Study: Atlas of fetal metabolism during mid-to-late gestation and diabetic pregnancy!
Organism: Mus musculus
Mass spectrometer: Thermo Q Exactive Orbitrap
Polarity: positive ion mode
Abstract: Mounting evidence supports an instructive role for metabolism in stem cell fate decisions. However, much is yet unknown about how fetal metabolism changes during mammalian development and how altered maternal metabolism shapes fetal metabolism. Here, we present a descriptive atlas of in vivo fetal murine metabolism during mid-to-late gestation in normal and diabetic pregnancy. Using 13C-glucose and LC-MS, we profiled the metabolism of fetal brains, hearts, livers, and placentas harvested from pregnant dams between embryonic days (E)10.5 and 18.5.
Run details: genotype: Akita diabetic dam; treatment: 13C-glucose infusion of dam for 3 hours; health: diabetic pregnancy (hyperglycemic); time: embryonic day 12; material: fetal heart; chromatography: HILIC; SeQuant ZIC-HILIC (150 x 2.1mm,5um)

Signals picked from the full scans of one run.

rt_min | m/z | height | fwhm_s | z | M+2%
6.28 | 162.1259 | 2.1e5 | 29 | - | -
6.28 | 161.1306 | 1.8e5 | 22 | - | -
6.28 | 350.1019 | 9.1e4 | 19 | - | -
6.28 | 322.1263 | 8.2e4 | 29 | - | -
6.28 | 104.0594 | 5.3e4 | 32 | - | -
6.34 | 162.1014 | 2.2e5 | 22 | - | -
6.34 | 212.0599 | 7.3e4 | 22 | - | -
6.34 | 360.2131 | 6.1e4 | 32 | - | -
6.34 | 281.1023 | 4.6e4 | 16 | - | -
6.34 | 148.0427 | 4.5e4 | 19 | - | -
6.34 | 333.1025 | 4.4e4 | 29 | - | -
6.34 | 333.2330 | 4.2e4 | 29 | - | -
6.34 | 104.0427 | 2.8e4 | 26 | - | -
6.39 | 160.0789 | 2.0e5 | 26 | - | -
6.39 | 188.0353 | 1.2e5 | 16 | - | -
6.39 | 213.0639 | 8.8e4 | 16 | - | -
6.39 | 144.1021 | 5.1e4 | 29 | - | -
6.39 | 102.0919 | 4.6e4 | 39 | - | -
6.39 | 203.1029 | 4.2e4 | 35 | - | -
6.39 | 178.1076 | 3.5e4 | 19 | - | -
6.39 | 90.0920 | 3.1e4 | 32 | - | -
6.39 | 290.2691 | 3.1e4 | 243 | - | -
6.44 | 162.1396 | 2.8e5 | 32 | - | -
6.44 | 197.0898 | 2.8e5 | 22 | - | -
6.44 | 162.0995 | 2.2e5 | 16 | - | -
6.44 | 364.1175 | 2.1e5 | 22 | - | -
6.44 | 160.1412 | 1.9e5 | 26 | - | -
6.44 | 386.0995 | 8.1e4 | 19 | - | -
6.44 | 260.0742 | 7.4e4 | 23 | - | -
6.44 | 97.9919 | 3.0e4 | 22 | - | -
6.50 | 385.1291 | 8.0e4 | 19 | - | -
6.50 | 220.0819 | 6.1e4 | 35 | - | -
6.50 | 247.1291 | 4.9e4 | 26 | - | -
6.55 | 719.2396 | 4.1e4 | 13 | - | -
6.55 | 224.0919 | 1.7e4 | 13 | - | -
6.55 | 118.1010 | 1.6e4 | 16 | - | -
6.60 | 192.1234 | 8.6e4 | 26 | - | -
6.60 | 368.1319 | 4.9e4 | 16 | - | -
6.60 | 181.0085 | 4.3e4 | 19 | - | -
6.60 | 164.0669 | 4.1e4 | 23 | - | -
